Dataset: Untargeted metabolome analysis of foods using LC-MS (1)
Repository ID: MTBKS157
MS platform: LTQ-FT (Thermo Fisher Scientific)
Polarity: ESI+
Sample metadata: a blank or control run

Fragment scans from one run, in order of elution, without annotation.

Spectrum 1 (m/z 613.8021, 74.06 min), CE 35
MZ;Abund
255.8592;89
463.1351;74
511.2891;56
554.8187;82
556.3322;100
575.8239;60

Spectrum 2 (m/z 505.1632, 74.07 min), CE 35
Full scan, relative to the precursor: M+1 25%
MZ;Abund
177.0837;23
240.8180;43
265.2176;12
282.9680;31
289.0031;11
295.0292;12
327.3285;22
353.1447;21
364.1081;25
370.7805;10
371.3839;15
389.1233;24
398.1328;19
411.0174;12
417.2991;10
433.1801;12
447.4626;12
448.9739;22
459.0443;45
463.0547;12
469.1732;22
476.1380;13
485.3127;89
486.5409;85
487.4711;100
490.6540;27
496.2466;27
497.0158;52

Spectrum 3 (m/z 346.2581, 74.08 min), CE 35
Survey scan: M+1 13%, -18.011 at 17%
MZ;Abund
113.0939;13
133.0590;18
140.8387;14
150.8989;12
152.8041;22
165.1178;18
181.1005;28
183.0503;16
192.2377;13
196.8858;23
207.7788;15
217.2673;14
225.2179;21
235.1789;14
236.0698;12
239.2619;41
241.2607;18
261.1627;19
268.9613;26
270.9985;12
275.2274;100
279.2339;33
293.3674;34
297.3710;13
301.2428;18
325.8113;12
328.1517;75
329.0413;38

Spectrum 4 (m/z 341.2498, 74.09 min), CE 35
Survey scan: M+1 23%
MZ;Abund
108.9566;2
120.9805;4
133.1079;2
146.8501;3
149.1437;4
171.1322;1
173.1314;5
198.8244;2
205.2625;4
211.2061;2
214.0053;2
217.2327;2
221.0492;1
223.1948;1
231.1753;1
254.9505;4
259.0712;6
289.2704;1
295.0778;4
323.3631;100
324.3183;2

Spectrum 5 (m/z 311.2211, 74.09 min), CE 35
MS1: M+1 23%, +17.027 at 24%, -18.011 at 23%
MZ;Abund
112.9957;1
122.9689;2
139.0727;2
193.1085;2
197.1000;2
198.9984;1
209.2011;2
239.2366;3
241.2258;2
251.0543;3
253.2685;5
266.3173;1
275.2766;14
293.1367;100
294.0568;1

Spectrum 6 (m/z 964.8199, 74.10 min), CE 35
MZ;Abund
615.5003;51
799.0110;88
855.3562;26
869.1363;23
906.7847;100
925.7379;38
928.3574;82
930.2101;97
951.8539;20

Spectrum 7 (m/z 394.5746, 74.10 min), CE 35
MZ;Abund
146.8712;1
182.9922;1
186.8246;1
195.1143;3
205.2115;2
293.3189;4
294.2063;1
318.3775;1
320.3954;4
333.9552;5
338.3098;1
341.0115;2
344.7183;1
348.4071;1
349.1569;2
352.9118;5
359.4137;1
362.3964;1
364.1164;5
374.9256;2
376.3796;15
377.3436;100

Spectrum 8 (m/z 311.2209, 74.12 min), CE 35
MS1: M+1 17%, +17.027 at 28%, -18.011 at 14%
MZ;Abund
165.0836;1
168.8884;3
177.1162;1
197.1615;2
209.1754;3
211.0339;3
221.0451;3
239.0594;1
247.1063;2
253.1403;7
262.2871;3
265.3291;2
269.2551;2
270.0476;3
275.1647;24
279.3012;3
283.1508;3
293.2405;100

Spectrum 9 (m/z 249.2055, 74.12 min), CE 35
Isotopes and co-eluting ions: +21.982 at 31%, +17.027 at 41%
MZ;Abund
101.0340;5
107.0327;1
125.1100;2
135.0619;2
143.0556;1
172.9509;100
175.1787;2
176.7885;1
207.1351;2
231.0334;14

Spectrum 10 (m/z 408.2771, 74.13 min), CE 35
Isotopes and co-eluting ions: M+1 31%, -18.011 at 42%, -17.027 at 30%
MZ;Abund
120.9081;7
164.9136;5
181.0776;5
189.0338;11
197.2153;5
203.1002;5
213.0852;6
225.0438;5
241.2926;9
251.2504;9
278.1071;8
283.2528;8
296.1646;6
309.1133;5
331.3970;4
334.7941;8
338.9849;6
340.8027;19
347.6933;8
352.0978;12
355.2960;35
357.3729;8
372.3351;5
373.2267;38
374.2903;6
376.2627;11
390.2957;100
391.4513;13

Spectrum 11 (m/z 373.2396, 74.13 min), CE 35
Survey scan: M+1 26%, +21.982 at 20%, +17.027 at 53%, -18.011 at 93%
MZ;Abund
120.9235;2
151.1880;7
157.0822;14
169.0520;5
181.0738;3
237.0665;16
244.2006;3
253.1953;8
261.1101;18
265.2333;15
279.1486;38
281.2124;8
285.1119;2
286.9923;4
311.1648;5
326.2135;2
327.2186;13
337.2281;8
355.2549;100
355.9965;3

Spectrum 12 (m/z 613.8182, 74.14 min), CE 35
MZ;Abund
327.2700;6
346.3273;27
357.0128;10
399.1313;9
405.3165;24
425.3610;9
439.3743;12
459.1506;27
477.3076;30
483.3901;37
526.3773;23
554.5316;30
559.2795;14
565.3481;15
567.2289;25
586.3973;17
595.0567;98
595.8015;100
596.8589;12

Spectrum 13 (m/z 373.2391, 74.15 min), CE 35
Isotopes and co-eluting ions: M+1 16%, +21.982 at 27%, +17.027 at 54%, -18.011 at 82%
MZ;Abund
159.0767;2
169.0172;4
185.2290;4
201.0064;2
211.1111;5
217.2375;2
239.2047;14
245.3060;3
253.1888;6
254.0912;1
257.2463;3
259.3236;4
261.0783;4
269.2724;6
271.1870;2
281.3148;5
285.2333;2
295.2047;5
299.1117;2
310.3387;3
327.3411;4
331.8626;2
337.0761;7
339.3378;5
354.2029;3
355.2657;100
356.3067;4
363.8137;11

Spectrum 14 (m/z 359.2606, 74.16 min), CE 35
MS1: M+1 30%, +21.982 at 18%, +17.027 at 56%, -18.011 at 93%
MZ;Abund
132.9674;1
135.0345;1
165.0743;2
182.9829;1
211.1818;1
213.1349;1
223.1786;2
233.1330;2
247.1338;4
263.2177;1
271.1603;2
276.1305;3
300.9009;2
306.2326;2
310.1256;2
313.2667;6
315.3004;6
323.3418;4
326.9112;2
341.2451;100
341.9382;1

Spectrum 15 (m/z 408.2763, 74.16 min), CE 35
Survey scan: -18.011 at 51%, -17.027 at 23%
MZ;Abund
155.0713;45
213.1033;7
280.6998;21
309.0548;17
311.2784;11
313.1044;16
335.6995;9
337.0820;23
341.0750;49
354.9901;100
358.3854;10
362.2219;24
363.7244;6
367.2783;10
373.1822;19
391.3707;48

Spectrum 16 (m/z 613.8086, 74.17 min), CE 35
MZ;Abund
265.9512;48
353.3328;100
452.1597;55
556.4099;42
583.3990;67
595.1501;74

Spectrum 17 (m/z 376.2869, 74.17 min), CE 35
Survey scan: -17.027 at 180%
MZ;Abund
136.8229;6
140.9425;9
146.0922;8
151.0740;6
153.9976;8
161.1568;5
181.0174;4
183.1332;5
189.1425;16
193.0379;5
195.0531;7
199.8793;17
212.8767;5
217.2441;10
223.1107;11
231.1202;8
255.8964;9
292.1944;10
305.1329;11
322.1204;31
326.9597;12
330.2564;8
334.7664;6
340.0706;10
341.3293;100
344.8405;9
358.2897;15
358.9224;50

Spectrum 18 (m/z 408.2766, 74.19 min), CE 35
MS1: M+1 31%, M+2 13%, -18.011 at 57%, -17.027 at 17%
MZ;Abund
118.9338;5
134.0477;8
148.9381;7
159.1398;6
181.1978;2
230.2693;3
235.0475;3
243.1237;5
247.1696;2
258.9133;3
261.0945;3
277.9883;7
283.2683;3
297.2643;8
313.0995;3
337.3026;21
341.2101;14
344.8041;3
354.8529;15
359.0328;18
362.2312;8
364.3782;4
367.1964;6
372.2495;2
373.2170;10
378.2642;2
390.4273;100
391.3307;21

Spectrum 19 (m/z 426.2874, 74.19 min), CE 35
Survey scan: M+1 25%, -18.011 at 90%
MZ;Abund
128.8580;2
135.0182;9
155.0895;3
180.1976;5
208.9756;7
211.0582;3
213.1326;5
232.0802;5
237.1696;3
247.2848;3
250.2739;7
261.2903;18
270.1600;9
295.3694;3
304.2565;5
306.1850;10
332.2396;3
352.7930;9
366.1943;4
373.2551;9
377.2525;4
384.4594;3
385.1838;7
391.0294;6
407.9563;100
409.1193;39
411.2914;3
417.2188;20

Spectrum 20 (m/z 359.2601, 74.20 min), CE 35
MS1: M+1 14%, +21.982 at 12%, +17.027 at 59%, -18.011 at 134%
MZ;Abund
133.0921;1
136.0197;1
136.9653;2
172.7875;1
189.1146;1
197.0301;1
251.2456;12
265.1772;5
285.1957;2
292.2126;3
313.2155;4
315.2082;2
315.8371;1
317.9989;1
321.0749;1
323.0230;2
328.1594;1
341.2769;100
342.1998;2
343.3760;2

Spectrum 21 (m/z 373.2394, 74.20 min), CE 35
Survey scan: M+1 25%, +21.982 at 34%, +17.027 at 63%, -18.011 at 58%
MZ;Abund
130.8764;4
147.0497;3
160.8402;3
181.0199;4
183.1139;2
184.1667;3
201.0150;6
211.1983;3
225.2354;5
243.2195;2
244.9790;5
255.1993;5
261.2765;2
265.1226;2
267.9215;2
269.3081;3
270.9180;3
279.1360;22
281.1909;19
301.2967;3
303.0528;2
311.1454;2
313.2234;3
319.2958;2
332.1679;2
337.2972;4
341.3567;7
355.2512;100

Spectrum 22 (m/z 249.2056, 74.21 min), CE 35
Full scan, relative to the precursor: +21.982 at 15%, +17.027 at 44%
MZ;Abund
116.8931;7
122.9553;1
172.9114;100
175.1331;3
188.9927;2
191.1142;3
203.1270;2
204.8945;2
231.0977;14

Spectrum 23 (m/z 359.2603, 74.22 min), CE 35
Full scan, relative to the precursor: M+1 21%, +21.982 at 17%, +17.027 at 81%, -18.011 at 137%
MZ;Abund
124.0998;2
135.0859;1
149.1915;1
151.0968;1
177.0372;2
177.9184;2
187.1566;2
196.9248;4
219.0993;2
229.2049;2
233.2759;3
243.2449;1
247.2093;8
250.7257;1
260.2072;1
265.2437;18
271.0478;3
272.9992;1
278.0726;2
286.9586;1
310.0638;3
313.1028;3
315.3423;5
328.2075;4
341.2153;100
352.0546;1

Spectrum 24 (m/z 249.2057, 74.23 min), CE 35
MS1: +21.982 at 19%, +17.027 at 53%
MZ;Abund
100.9461;5
109.0358;2
114.9608;29
124.8434;1
132.9594;2
135.0857;1
139.0044;2
146.8335;1
158.9093;4
163.1727;3
172.8608;100
174.9208;10
178.9349;1
191.1390;6
193.1759;1
230.9094;9

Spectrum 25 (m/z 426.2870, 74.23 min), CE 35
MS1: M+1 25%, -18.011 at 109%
MZ;Abund
170.8727;2
175.1204;5
181.0562;9
200.1343;3
237.1780;2
251.2590;7
253.2147;10
268.2269;6
271.3025;5
292.3367;4
297.6894;3
310.2021;4
311.8499;5
314.3697;4
320.9734;8
337.1985;4
339.3962;7
352.0840;19
357.3937;5
380.9905;12
385.9168;10
399.8545;4
403.3419;4
408.1865;100
409.0602;7

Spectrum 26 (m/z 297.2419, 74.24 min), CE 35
MZ;Abund
97.0548;2
123.0138;1
133.0163;2
139.1317;2
151.1427;1
155.0795;1
169.0224;2
177.2044;1
197.1568;6
212.9427;2
225.2468;4
239.0007;8
241.1461;2
243.2402;2
255.0918;1
256.0621;2
261.1829;15
269.1644;2
279.2964;100

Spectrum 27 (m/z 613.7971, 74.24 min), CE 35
MZ;Abund
271.0499;41
296.2040;32
353.1385;21
362.8249;25
393.2153;9
497.2846;24
514.9588;63
519.0643;43
522.1609;20
567.2919;29
568.0972;13
583.3210;8
591.0413;40
595.0640;100
596.4200;88

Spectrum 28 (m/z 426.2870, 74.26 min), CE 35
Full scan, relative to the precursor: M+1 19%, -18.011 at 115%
MZ;Abund
138.8952;24
141.0072;7
154.9827;7
174.9843;3
179.1857;8
216.1475;6
225.2705;5
237.3015;7
272.3300;5
281.3371;6
285.2412;14
301.1973;11
312.3273;44
336.8611;16
351.9280;5
372.3104;7
373.3335;7
380.1836;19
382.2846;18
385.1396;10
395.4696;8
397.8860;7
403.6570;16
407.3772;63
408.0604;100
417.7269;36

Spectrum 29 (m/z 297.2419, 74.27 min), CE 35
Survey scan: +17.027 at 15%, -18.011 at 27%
MZ;Abund
121.0576;3
123.1634;5
132.9838;1
142.9459;2
153.0954;1
154.9200;3
166.9752;2
179.1971;1
183.0421;4
184.0685;1
189.0481;2
193.1940;3
197.2008;3
203.1212;1
215.0760;2
219.1246;2
223.0957;1
239.1778;17
243.1906;10
251.0492;2
255.2166;10
256.1828;1
256.7985;2
261.2286;4
279.1803;100

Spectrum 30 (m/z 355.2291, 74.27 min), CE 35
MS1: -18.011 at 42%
MZ;Abund
132.8888;2
145.1024;2
155.0614;2
175.1658;1
202.9643;2
209.2567;1
224.9048;3
227.1427;1
243.3067;3
254.8824;2
261.1989;1
283.0706;5
297.2035;2
304.2197;3
313.2742;5
314.1072;12
331.7767;1
337.2554;100
337.9196;1
345.9557;2

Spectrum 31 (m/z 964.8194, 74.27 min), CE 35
MZ;Abund
810.4891;45
868.8969;100
907.7709;48
924.4484;86
944.4152;54
946.0540;56

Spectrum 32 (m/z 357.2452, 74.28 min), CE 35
MZ;Abund
125.1415;2
133.0106;1
147.0063;2
153.9058;3
185.0071;1
215.1081;1
245.2022;7
249.0966;1
263.1416;7
288.7041;1
296.8627;1
303.2059;3
308.1467;2
321.2695;7
339.2355;100

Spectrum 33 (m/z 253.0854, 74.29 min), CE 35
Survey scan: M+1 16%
MZ;Abund
104.9330;2
107.1032;2
128.9875;11
129.8918;1
132.9215;6
147.0293;3
151.0088;100
152.1813;4
156.7994;2
157.9594;3
164.9304;3
167.1701;4
169.1152;2
171.0233;1
179.1471;7
183.0057;2
184.9565;1
192.9610;1
197.0744;8
211.1321;4
217.1885;2
225.2714;10
226.1984;2
231.8039;3
233.8799;1
235.1943;22
238.0049;17

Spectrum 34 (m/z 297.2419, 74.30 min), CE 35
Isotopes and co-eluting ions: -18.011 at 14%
MZ;Abund
108.9687;2
117.0638;1
123.0825;1
149.0716;1
153.0763;4
180.9159;1
182.9406;1
196.9397;1
199.2262;1
213.2448;1
221.0975;3
225.2805;2
227.1071;4
237.1675;8
239.1160;13
253.2678;3
261.1311;7
266.8812;2
279.1918;100
280.2807;4

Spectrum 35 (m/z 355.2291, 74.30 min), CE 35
MZ;Abund
171.1427;1
179.1544;1
182.9631;1
189.0751;1
221.1440;2
225.1723;5
243.2993;1
281.2785;1
312.2833;1
313.3770;3
314.0173;20
319.1794;2
337.2640;100
338.2226;2

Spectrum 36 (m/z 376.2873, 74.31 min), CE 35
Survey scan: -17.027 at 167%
MZ;Abund
113.1840;100
150.2624;60
188.6740;59
327.1333;85

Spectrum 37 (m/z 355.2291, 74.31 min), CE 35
MZ;Abund
173.1200;1
174.9901;3
199.1337;2
230.8541;3
257.0117;2
259.1227;1
265.2211;2
269.2269;2
269.9738;1
315.7764;7
321.3373;6
328.9051;1
339.3060;100
348.3279;2

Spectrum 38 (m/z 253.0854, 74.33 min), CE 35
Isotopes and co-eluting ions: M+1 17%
MZ;Abund
96.8882;1
102.9735;2
109.1063;3
123.0473;3
128.9933;8
129.9492;1
140.9034;2
151.0205;100
151.9967;3
153.0243;2
155.1719;2
167.0656;4
168.8927;4
174.9030;3
185.0087;4
189.2001;1
194.0094;1
197.1450;7
209.2059;2
211.1153;2
216.8484;2
225.1146;20
226.1444;4
235.2894;20
238.1117;31

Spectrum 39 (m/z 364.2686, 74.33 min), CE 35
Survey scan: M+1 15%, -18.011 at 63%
MZ;Abund
107.0455;4
113.1281;34
141.0715;7
149.9987;9
151.0517;34
161.1161;13
163.1581;23
165.1307;4
170.8336;19
175.2193;9
183.1552;7
190.9965;14
197.2058;6
211.2037;18
225.0987;19
241.2758;5
245.0604;11
259.2009;17
265.0789;6
277.0149;7
304.1674;7
309.1705;16
320.0126;4
328.0139;8
328.8137;19
346.3020;100
347.0214;6
349.4242;9

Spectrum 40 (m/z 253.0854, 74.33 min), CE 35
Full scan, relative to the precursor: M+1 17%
MZ;Abund
130.0190;7
139.1287;3
150.9477;100
152.0437;31
165.0822;3
168.0286;5
174.9676;3
183.1234;7
211.9839;4
223.0717;3
225.1427;10
225.9521;8
235.1880;10
238.0765;6
239.2296;22

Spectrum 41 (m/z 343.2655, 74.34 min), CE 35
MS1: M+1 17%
MZ;Abund
247.1904;1
294.1646;2
307.2090;3
325.2819;100
326.1377;1

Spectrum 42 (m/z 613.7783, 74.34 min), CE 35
MZ;Abund
254.0283;8
269.9613;23
288.1465;22
308.8882;15
351.4016;9
357.0898;19
413.2836;16
432.2548;16
454.6863;15
456.3492;30
488.2042;13
566.8981;24
568.2684;73
578.0663;33
582.2646;34
582.9088;70
585.3797;46
595.1505;100
595.8253;33
598.7717;31

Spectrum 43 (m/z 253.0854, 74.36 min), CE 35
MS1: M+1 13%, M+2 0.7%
MZ;Abund
83.9692;2
94.9159;2
125.1260;1
128.9765;19
148.0326;3
148.8818;1
150.9955;100
151.9785;7
153.0466;1
157.0315;4
167.1206;2
175.2103;1
179.1016;4
183.0714;4
195.1895;5
211.0853;2
217.1561;7
225.1819;8
229.0475;1
235.2499;22
238.1124;20
239.0655;3

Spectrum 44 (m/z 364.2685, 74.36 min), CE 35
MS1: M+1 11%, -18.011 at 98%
MZ;Abund
108.9439;20
112.9126;5
121.0273;13
124.9783;9
131.0265;6
135.0295;8
138.9119;6
145.1829;5
155.1664;13
161.0683;11
164.8475;7
170.8170;24
173.8045;6
180.9482;9
188.9941;9
199.1722;15
201.1687;7
207.2286;10
233.8593;6
259.2014;13
276.1103;6
277.3254;7
314.8871;8
323.0553;8
328.9770;45
336.0535;11
346.0572;100
347.0473;13

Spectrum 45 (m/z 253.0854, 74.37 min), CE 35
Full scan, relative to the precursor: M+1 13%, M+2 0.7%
MZ;Abund
101.0298;3
102.9783;5
121.8921;4
151.0445;100
152.0166;28
165.8279;8
167.0693;3
170.0382;6
180.0361;3
183.0229;4
185.1143;8
188.9215;3
210.9440;9
217.0049;7
225.2123;8
235.2326;10
236.1483;9
238.0657;9
239.0614;12

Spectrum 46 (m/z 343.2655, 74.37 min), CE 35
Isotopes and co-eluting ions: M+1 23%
MZ;Abund
247.1952;1
294.1509;2
307.3224;3
325.2879;100

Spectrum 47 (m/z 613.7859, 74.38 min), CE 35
MZ;Abund
205.2110;80
367.3397;100
608.4688;49

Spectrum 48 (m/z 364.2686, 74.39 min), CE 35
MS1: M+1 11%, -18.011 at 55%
MZ;Abund
120.9846;5
122.8610;5
127.0495;15
130.9188;5
132.9608;13
135.1045;11
138.9634;4
141.1298;6
147.1539;8
149.1103;4
173.1010;5
183.1062;7
187.1016;7
193.2262;7
233.0647;6
235.2928;4
237.2495;5
241.2989;5
259.1088;14
301.8640;5
311.2816;5
318.2094;5
321.2099;6
325.7793;4
328.9348;18
332.0720;5
346.2336;100
347.2190;29

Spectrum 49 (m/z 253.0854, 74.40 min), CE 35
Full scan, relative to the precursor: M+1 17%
MZ;Abund
77.0142;3
104.9819;3
128.9039;11
150.9306;100
152.0240;33
165.1741;3
167.1017;6
170.9287;5
172.2079;4
183.0870;6
184.8454;4
197.2323;10
198.1271;7
210.1382;3
211.2263;12
219.2353;3
225.1141;6
225.9407;8
235.2109;10
236.0867;16
237.1266;7
239.0706;16

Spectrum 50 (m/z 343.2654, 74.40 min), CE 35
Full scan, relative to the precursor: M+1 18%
MZ;Abund
171.1082;1
233.2479;1
242.9555;1
247.1273;1
307.1278;2
325.2747;100

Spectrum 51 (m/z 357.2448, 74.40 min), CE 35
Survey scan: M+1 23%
MZ;Abund
155.1460;1
161.1261;3
200.1016;1
213.0747;2
224.2798;1
241.2978;1
253.1693;2
263.3225;6
286.3510;2
308.0141;5
312.2068;2
316.0685;8
321.1967;6
325.2595;2
328.7699;5
339.2534;100
340.0953;2
